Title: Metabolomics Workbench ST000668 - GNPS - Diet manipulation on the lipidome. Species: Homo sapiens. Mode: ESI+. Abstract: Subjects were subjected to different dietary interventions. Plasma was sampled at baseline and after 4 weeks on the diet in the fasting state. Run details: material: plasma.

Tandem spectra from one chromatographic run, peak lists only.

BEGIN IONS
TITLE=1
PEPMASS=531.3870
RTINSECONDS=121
531.384 999
528.435 556
502.323 146
482.401 624
482.357 392
465.373 112
435.172 112
328.203 119
326.377 234
283.175 308
END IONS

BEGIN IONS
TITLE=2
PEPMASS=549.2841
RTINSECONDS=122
547.357 476
547.269 95
532.335 999
532.274 222
490.237 35
473.262 474
327.290 39
184.073 57
120.089 54
119.085 118
END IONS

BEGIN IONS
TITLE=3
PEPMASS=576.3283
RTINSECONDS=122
576.330 999
549.369 317
549.310 429
547.358 275
532.334 542
532.276 292
531.274 585
473.261 253
263.127 128
119.085 404
END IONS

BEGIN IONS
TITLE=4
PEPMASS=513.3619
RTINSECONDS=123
513.362 74
510.353 999
492.342 173
327.289 61
184.073 871
125.000 55
END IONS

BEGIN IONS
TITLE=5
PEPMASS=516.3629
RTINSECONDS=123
516.360 114
513.362 221
510.353 999
492.341 204
457.284 26
433.270 28
327.288 62
186.077 26
185.076 26
184.072 409
END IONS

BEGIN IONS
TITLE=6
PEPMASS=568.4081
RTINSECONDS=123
568.403 41
516.361 88
513.363 96
510.354 999
492.342 121
457.289 41
327.286 24
184.072 220
END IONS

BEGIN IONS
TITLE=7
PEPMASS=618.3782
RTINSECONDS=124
618.376 224
614.480 999
575.411 201
513.362 54
510.353 666
492.345 74
415.253 282
177.112 54
133.086 46
88.112 101
END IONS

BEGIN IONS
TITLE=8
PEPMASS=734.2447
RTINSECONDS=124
674.229 141
618.375 284
618.184 125
616.171 683
614.479 999
575.409 218
532.335 66
510.352 563
492.343 84
415.251 213
END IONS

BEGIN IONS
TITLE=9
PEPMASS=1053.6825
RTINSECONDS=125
1053.682 846
674.228 175
618.376 244
616.175 999
614.482 692
575.410 137
532.338 199
522.354 118
510.354 392
415.251 142
END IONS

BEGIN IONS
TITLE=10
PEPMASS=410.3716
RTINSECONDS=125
410.371 96
352.323 999
335.293 637
317.277 177
307.301 83
225.188 85
161.131 93
145.098 80
135.119 187
59.063 859
END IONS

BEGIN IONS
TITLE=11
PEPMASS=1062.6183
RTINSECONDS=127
1041.675 999
1041.459 64
589.324 290
553.254 163
532.335 595
531.275 36
511.357 563
510.353 764
492.340 23
473.262 47
END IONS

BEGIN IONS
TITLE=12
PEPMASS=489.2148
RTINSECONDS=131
489.215 575
482.402 996
482.357 158
465.377 210
433.153 473
377.091 999
326.377 124
321.028 403
283.174 538
147.019 140
END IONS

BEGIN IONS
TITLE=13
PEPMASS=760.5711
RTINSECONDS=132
760.577 999
576.329 492
547.330 138
531.272 349
411.180 23
397.199 45
263.127 42
177.111 30
133.085 40
119.085 15
END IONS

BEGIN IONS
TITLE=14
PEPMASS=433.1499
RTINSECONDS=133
433.150 160
399.306 999
377.089 72
374.301 112
321.028 33
END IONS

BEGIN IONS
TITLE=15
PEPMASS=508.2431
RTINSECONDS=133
508.242 32
491.222 90
435.161 51
433.151 204
399.306 999
379.094 43
377.089 124
374.302 112
321.027 55
104.106 31
END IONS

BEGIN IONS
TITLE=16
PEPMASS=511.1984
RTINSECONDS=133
511.196 660
508.373 82
493.345 98
492.342 239
455.134 193
399.308 62
327.288 61
185.075 74
184.072 999
104.107 81
END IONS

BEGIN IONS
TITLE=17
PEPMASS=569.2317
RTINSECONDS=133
569.227 475
511.357 999
511.197 409
510.353 785
493.346 85
492.342 68
491.226 28
455.135 155
185.076 66
184.071 333
END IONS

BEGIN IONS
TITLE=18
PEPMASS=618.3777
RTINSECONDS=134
618.377 733
569.413 93
569.227 973
511.358 999
511.197 433
510.353 879
492.343 90
455.134 195
184.072 128
88.112 292
END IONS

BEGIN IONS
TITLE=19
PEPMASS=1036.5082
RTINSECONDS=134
1036.506 53
856.638 59
716.547 247
618.474 30
618.377 39
548.296 85
531.271 162
511.358 30
503.303 34
326.377 999
END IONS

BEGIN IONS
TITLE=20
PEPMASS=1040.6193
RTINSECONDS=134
1040.621 161
1036.499 142
856.643 96
716.550 344
618.471 44
618.378 48
548.298 188
531.272 508
510.353 999
326.376 892
END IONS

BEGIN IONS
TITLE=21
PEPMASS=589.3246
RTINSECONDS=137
589.326 999
548.298 55
531.272 431
411.179 21
397.199 36
307.116 11
263.127 36
133.064 11
119.085 21
59.063 150
END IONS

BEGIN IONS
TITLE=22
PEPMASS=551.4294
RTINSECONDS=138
534.284 77
506.359 82
506.240 183
489.214 989
433.151 493
377.090 999
355.280 302
331.218 81
321.028 383
313.205 91
END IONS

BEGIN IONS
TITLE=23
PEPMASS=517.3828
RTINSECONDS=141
517.380 176
438.376 184
421.349 78
378.352 54
333.302 100
326.378 999
239.148 234
186.221 72
151.096 165
133.085 55
END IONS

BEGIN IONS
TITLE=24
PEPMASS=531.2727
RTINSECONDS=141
531.272 102
524.367 999
517.387 52
506.356 57
438.373 23
326.376 95
184.072 623
133.063 25
119.084 153
END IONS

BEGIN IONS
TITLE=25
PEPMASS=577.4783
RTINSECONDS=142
546.403 97
546.351 660
532.276 370
531.272 999
524.370 234
487.278 223
397.198 148
263.126 182
133.064 97
119.085 276
END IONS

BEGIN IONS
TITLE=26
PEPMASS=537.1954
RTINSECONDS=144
537.197 104
433.149 138
383.330 999
383.196 491
377.088 141
365.329 54
331.206 67
313.271 62
149.021 98
147.114 64
END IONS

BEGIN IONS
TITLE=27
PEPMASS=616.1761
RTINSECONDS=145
616.173 999
580.489 19
557.161 125
540.445 947
523.417 63
327.200 210
END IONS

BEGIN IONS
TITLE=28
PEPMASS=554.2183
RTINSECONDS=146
554.216 43
537.190 282
496.418 999
496.337 175
479.393 162
433.152 115
377.090 235
321.027 95
283.174 608
177.112 49
END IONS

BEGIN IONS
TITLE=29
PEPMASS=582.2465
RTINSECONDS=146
582.250 71
554.255 89
537.189 176
524.369 999
506.357 55
496.418 268
433.153 127
377.089 150
283.174 83
184.072 144
END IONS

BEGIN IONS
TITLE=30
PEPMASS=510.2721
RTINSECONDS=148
501.373 999
492.343 35
452.394 152
435.365 59
381.268 68
339.219 89
331.144 28
239.147 172
235.146 26
184.072 96
END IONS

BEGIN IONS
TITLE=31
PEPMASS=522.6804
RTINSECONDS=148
510.352 333
501.372 999
492.349 45
452.392 201
435.365 70
381.265 69
339.220 64
239.149 193
235.146 64
184.072 183
END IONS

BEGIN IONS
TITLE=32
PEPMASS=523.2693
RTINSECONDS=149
510.355 444
501.373 999
452.392 113
435.363 93
381.263 55
339.219 62
331.147 53
239.146 166
235.146 54
184.072 202
END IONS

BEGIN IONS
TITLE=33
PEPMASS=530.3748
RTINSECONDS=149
530.374 244
526.375 999
522.351 28
510.356 85
508.364 63
501.374 194
471.302 69
186.077 53
185.076 64
184.073 153
END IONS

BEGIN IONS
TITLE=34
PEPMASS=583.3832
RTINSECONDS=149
583.385 488
562.325 290
530.376 151
526.376 413
525.373 195
510.356 43
503.253 54
501.374 77
471.302 68
219.174 999
END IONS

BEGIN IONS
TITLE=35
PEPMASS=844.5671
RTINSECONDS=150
844.570 322
654.331 166
637.302 999
584.471 193
584.388 64
583.385 66
581.239 433
577.479 68
526.375 62
525.177 99
END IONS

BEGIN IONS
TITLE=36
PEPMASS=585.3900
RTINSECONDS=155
585.389 999
568.454 46
480.423 542
480.343 44
372.229 66
371.226 67
239.147 74
221.179 358
220.176 896
219.173 761
END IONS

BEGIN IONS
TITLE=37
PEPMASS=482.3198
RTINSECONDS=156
482.318 134
464.314 87
449.361 43
428.381 74
428.362 32
360.361 999
341.310 65
268.299 153
235.147 24
163.074 26
END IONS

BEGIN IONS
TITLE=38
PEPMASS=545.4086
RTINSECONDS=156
482.321 254
464.321 44
449.372 26
428.376 88
428.365 50
360.361 999
343.216 31
341.304 153
268.300 188
235.141 22
END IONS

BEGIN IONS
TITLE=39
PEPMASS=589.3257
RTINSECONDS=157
589.327 382
576.331 603
553.252 597
545.402 142
531.273 999
397.202 148
360.362 362
263.127 184
119.085 112
59.062 309
END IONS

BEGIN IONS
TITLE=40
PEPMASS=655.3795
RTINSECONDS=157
639.316 23
638.305 999
637.303 214
582.243 550
581.241 221
526.182 108
525.178 76
393.085 29
337.023 28
END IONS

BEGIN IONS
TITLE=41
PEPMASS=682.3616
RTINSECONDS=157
682.361 999
659.285 562
638.306 46
637.303 149
582.243 41
581.240 70
525.177 13
END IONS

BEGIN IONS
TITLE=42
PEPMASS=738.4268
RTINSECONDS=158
738.422 322
724.407 999
695.356 642
682.356 373
659.282 107
637.301 135
581.241 64
102.127 114
END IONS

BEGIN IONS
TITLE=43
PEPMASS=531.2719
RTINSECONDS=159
531.272 999
411.178 61
408.367 119
397.200 85
391.340 188
307.117 45
263.126 85
195.122 188
133.064 125
119.085 602
END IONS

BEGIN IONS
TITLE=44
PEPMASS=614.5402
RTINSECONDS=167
614.532 64
597.505 64
579.496 80
360.361 999
353.265 452
317.268 245
299.257 254
281.246 180
268.299 133
263.235 96
END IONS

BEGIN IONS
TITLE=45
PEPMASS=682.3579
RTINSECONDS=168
682.361 999
659.285 536
637.303 193
581.241 93
525.178 18
END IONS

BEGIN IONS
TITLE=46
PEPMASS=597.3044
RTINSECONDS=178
597.307 237
589.446 39
589.325 999
562.487 42
556.268 32
553.252 842
539.254 443
483.195 52
466.327 37
59.062 73
END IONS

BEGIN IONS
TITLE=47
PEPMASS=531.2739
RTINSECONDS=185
531.272 999
411.178 62
397.199 109
307.118 54
284.294 177
263.127 97
235.148 35
135.080 26
133.064 171
119.085 819
END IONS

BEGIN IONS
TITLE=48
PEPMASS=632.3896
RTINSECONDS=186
618.475 88
618.372 146
618.318 35
618.177 98
576.327 252
569.220 23
531.269 999
411.177 21
397.199 82
263.126 70
END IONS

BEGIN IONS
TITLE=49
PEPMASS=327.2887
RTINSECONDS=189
302.306 635
57.072 999
57.035 92
END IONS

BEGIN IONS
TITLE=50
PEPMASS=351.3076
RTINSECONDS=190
351.307 999
345.296 56
345.151 28
329.244 375
328.077 100
327.287 340
327.084 33
302.299 31
271.263 30
253.250 52
END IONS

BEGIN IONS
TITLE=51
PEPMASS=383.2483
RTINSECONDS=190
383.251 93
381.296 110
359.245 143
351.305 417
345.299 469
341.236 211
329.240 102
327.288 999
271.262 75
253.251 146
END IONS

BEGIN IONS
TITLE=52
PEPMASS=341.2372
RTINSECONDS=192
341.237 999
323.285 49
59.060 31
END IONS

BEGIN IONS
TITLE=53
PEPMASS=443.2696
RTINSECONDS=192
443.268 291
413.262 991
401.289 211
383.284 443
383.249 210
359.243 688
345.235 153
341.235 999
327.216 132
323.225 212
END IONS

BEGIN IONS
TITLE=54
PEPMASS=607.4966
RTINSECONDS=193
599.461 999
599.404 393
443.339 215
413.265 461
401.291 210
359.245 353
341.235 517
221.179 287
220.176 771
219.173 628
END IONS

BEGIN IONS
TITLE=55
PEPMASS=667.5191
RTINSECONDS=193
667.517 430
638.427 282
619.485 999
619.336 147
607.496 271
599.461 275
383.279 124
359.246 140
341.234 173
339.246 127
END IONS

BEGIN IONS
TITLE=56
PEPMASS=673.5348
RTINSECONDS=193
673.528 189
667.512 856
638.428 210
619.486 999
619.331 237
607.487 281
599.462 383
359.246 215
341.234 243
329.239 492
END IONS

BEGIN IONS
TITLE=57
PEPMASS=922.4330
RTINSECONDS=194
922.421 999
838.553 333
820.544 183
802.536 213
673.530 209
667.513 412
656.165 696
619.486 562
599.457 153
329.241 412
END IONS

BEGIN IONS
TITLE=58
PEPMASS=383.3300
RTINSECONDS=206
383.329 999
362.325 87
359.245 130
345.299 608
341.234 175
331.321 71
327.288 994
313.310 40
271.263 47
253.251 119
END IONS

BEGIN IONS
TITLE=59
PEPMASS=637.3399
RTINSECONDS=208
637.336 575
552.400 724
534.390 76
367.278 842
356.296 196
284.291 999
284.235 326
279.092 183
184.073 222
165.028 90
END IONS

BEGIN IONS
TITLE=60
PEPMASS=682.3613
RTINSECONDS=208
682.361 388
659.290 204
654.334 157
637.325 999
581.272 67
552.398 42
525.207 22
367.279 29
353.183 47
284.293 28
END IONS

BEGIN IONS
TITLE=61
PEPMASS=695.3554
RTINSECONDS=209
695.358 526
682.363 999
659.310 106
659.280 114
654.358 73
654.331 126
637.334 910
637.302 550
581.273 136
59.062 95
END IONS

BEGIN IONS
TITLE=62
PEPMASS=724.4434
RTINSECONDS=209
724.434 894
695.356 646
682.363 573
659.296 196
654.327 138
637.327 999
581.275 86
580.531 55
353.188 48
88.112 67
END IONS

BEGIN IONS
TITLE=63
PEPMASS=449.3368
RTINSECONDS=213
449.336 136
436.339 409
413.264 999
391.282 355
301.141 76
279.156 55
191.068 21
167.032 65
149.022 335
59.062 624
END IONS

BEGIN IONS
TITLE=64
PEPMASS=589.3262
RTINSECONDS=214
589.322 330
576.330 547
531.272 919
478.387 577
449.331 216
436.338 370
413.264 999
397.201 159
391.284 345
59.062 284
END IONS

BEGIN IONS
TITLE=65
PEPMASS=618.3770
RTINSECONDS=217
618.374 489
531.271 999
411.179 122
391.281 707
279.158 105
209.080 141
191.068 114
167.032 138
149.022 340
88.113 127
END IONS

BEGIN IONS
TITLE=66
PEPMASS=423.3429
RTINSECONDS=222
423.342 999
383.327 513
383.304 351
365.326 47
END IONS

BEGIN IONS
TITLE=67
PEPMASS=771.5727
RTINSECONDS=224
771.568 117
739.600 122
413.264 738
381.296 999
341.301 21
END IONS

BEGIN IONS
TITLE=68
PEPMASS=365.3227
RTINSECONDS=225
365.323 999
341.305 604
279.091 369
237.101 218
237.065 72
219.087 94
219.055 333
195.054 105
195.015 123
149.023 223
END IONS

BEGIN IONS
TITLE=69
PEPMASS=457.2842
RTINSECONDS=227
457.279 125
436.340 744
401.221 58
391.282 999
381.294 97
279.158 147
209.080 67
191.069 85
167.033 177
149.022 849
END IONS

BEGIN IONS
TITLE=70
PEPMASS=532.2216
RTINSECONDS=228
532.220 103
492.400 88
472.254 34
449.335 116
419.228 29
417.158 57
413.264 999
401.338 59
363.167 29
301.141 47
END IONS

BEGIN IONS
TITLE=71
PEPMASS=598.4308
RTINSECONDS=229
598.433 83
576.406 58
559.469 92
532.222 137
492.404 64
449.334 159
417.157 93
413.263 999
405.371 286
279.228 56
END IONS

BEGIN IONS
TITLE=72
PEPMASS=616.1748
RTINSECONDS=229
616.173 999
598.425 102
576.481 96
559.469 87
557.163 141
532.218 66
449.336 99
413.266 588
405.370 374
401.339 63
END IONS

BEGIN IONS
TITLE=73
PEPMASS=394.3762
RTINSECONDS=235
394.376 48
358.366 34
358.307 999
341.092 77
310.310 351
152.030 25
151.027 26
150.026 25
59.063 318
END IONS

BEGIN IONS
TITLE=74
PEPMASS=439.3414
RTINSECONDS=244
439.342 42
430.386 999
430.241 52
398.338 360
380.324 25
340.306 23
312.324 346
297.276 285
174.148 98
156.137 43
END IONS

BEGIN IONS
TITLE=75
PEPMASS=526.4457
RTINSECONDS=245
456.369 140
439.343 466
430.384 999
415.260 142
398.343 523
351.322 256
333.314 162
312.321 304
297.278 332
289.291 132
END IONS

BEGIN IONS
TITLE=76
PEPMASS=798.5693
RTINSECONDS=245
798.562 520
780.548 694
430.386 34
391.283 999
279.158 86
184.072 198
167.033 73
149.022 197
END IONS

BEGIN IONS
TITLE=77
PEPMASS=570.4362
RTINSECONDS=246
570.434 854
553.485 78
535.465 47
517.458 70
489.465 78
371.207 121
177.090 999
133.064 116
END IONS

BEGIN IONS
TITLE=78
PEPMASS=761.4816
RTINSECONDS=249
761.482 809
744.452 53
743.540 71
688.391 25
436.340 28
405.419 436
237.230 23
219.173 999
184.072 62
179.105 61
END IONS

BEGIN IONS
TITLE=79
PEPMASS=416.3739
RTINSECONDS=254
416.371 999
399.328 120
399.244 51
371.329 99
371.311 17
184.074 47
135.086 10
135.076 10
125.097 38
55.058 6
END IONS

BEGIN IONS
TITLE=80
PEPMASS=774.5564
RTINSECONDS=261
774.550 938
756.550 999
184.072 261
END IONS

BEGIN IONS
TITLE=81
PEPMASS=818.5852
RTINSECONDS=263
818.584 862
800.577 147
796.545 999
778.534 780
759.455 54
737.468 46
635.462 43
430.387 175
326.341 141
184.072 409
END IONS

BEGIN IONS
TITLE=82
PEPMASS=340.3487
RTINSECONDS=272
340.347 999
323.318 69
321.311 367
305.302 104
164.150 101
149.130 54
136.121 63
125.098 55
122.105 104
55.056 77
END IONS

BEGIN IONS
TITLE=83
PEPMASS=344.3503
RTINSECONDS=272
344.348 999
340.347 522
327.073 74
323.320 89
321.313 184
305.310 83
303.300 29
227.213 22
136.121 35
135.115 35
END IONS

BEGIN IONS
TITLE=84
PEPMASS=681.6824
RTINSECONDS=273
681.679 214
396.391 21
360.322 296
344.348 999
END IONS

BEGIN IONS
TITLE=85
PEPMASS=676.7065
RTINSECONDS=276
673.526 151
339.345 983
338.341 999
322.317 85
321.314 89
304.307 39
303.304 43
184.073 30
END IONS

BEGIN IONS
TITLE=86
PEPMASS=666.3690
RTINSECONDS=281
666.365 999
643.289 523
621.308 826
565.246 57
509.183 70
END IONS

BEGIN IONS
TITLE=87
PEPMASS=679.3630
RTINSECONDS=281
679.361 999
675.674 90
666.365 127
643.286 24
621.307 171
509.182 16
338.341 244
321.314 28
303.303 14
59.064 133
END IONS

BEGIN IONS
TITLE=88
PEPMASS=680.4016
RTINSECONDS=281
675.672 444
675.531 83
666.365 539
643.287 89
621.305 999
565.245 94
509.184 92
338.341 652
321.317 69
59.063 777
END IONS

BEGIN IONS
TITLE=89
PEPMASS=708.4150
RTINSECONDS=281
708.411 999
680.365 279
679.359 251
675.672 11
666.363 20
621.302 54
338.340 12
88.114 200
END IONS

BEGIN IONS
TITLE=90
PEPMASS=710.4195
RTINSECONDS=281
710.415 181
708.411 999
680.363 174
679.357 128
621.306 22
88.113 33
END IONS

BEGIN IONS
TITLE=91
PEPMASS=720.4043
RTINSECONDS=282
720.412 81
710.419 277
708.412 999
680.369 149
679.360 148
621.309 37
END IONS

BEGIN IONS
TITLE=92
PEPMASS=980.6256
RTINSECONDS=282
980.622 363
720.409 34
710.417 76
708.412 292
680.366 49
679.361 38
643.289 999
END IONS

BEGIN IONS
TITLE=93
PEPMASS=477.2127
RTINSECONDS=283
477.216 139
417.157 999
361.095 412
335.175 585
305.033 147
279.113 325
271.205 224
241.062 50
223.051 185
215.141 136
END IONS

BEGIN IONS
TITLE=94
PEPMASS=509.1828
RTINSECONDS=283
509.182 999
477.214 100
453.121 175
417.156 334
361.095 145
335.175 169
279.113 145
271.204 58
241.061 57
223.050 278
END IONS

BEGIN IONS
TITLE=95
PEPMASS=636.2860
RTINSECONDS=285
623.314 999
567.252 134
565.244 143
511.190 202
510.188 122
509.183 99
455.127 55
454.122 47
224.056 39
223.050 43
END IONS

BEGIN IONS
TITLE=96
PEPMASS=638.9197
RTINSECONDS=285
622.309 999
621.305 772
566.248 352
565.245 380
510.185 290
509.182 709
453.120 216
335.176 140
279.113 131
223.051 117
END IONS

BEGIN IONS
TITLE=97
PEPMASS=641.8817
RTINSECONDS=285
624.314 243
622.309 784
621.305 245
566.247 300
510.186 999
509.182 784
454.123 376
453.121 445
279.113 273
223.050 379
END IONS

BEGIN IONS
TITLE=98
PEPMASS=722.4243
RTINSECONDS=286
722.425 999
673.524 189
624.316 51
622.310 58
621.307 566
565.243 35
510.185 55
509.182 82
184.072 81
102.128 240
END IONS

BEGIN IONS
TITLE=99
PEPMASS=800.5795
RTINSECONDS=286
800.575 589
782.565 999
722.425 201
621.307 108
184.073 248
END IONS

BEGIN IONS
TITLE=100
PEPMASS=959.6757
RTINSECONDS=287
824.575 619
806.565 874
800.574 75
782.564 151
622.311 999
621.307 673
566.248 69
565.245 69
509.182 64
184.072 115
END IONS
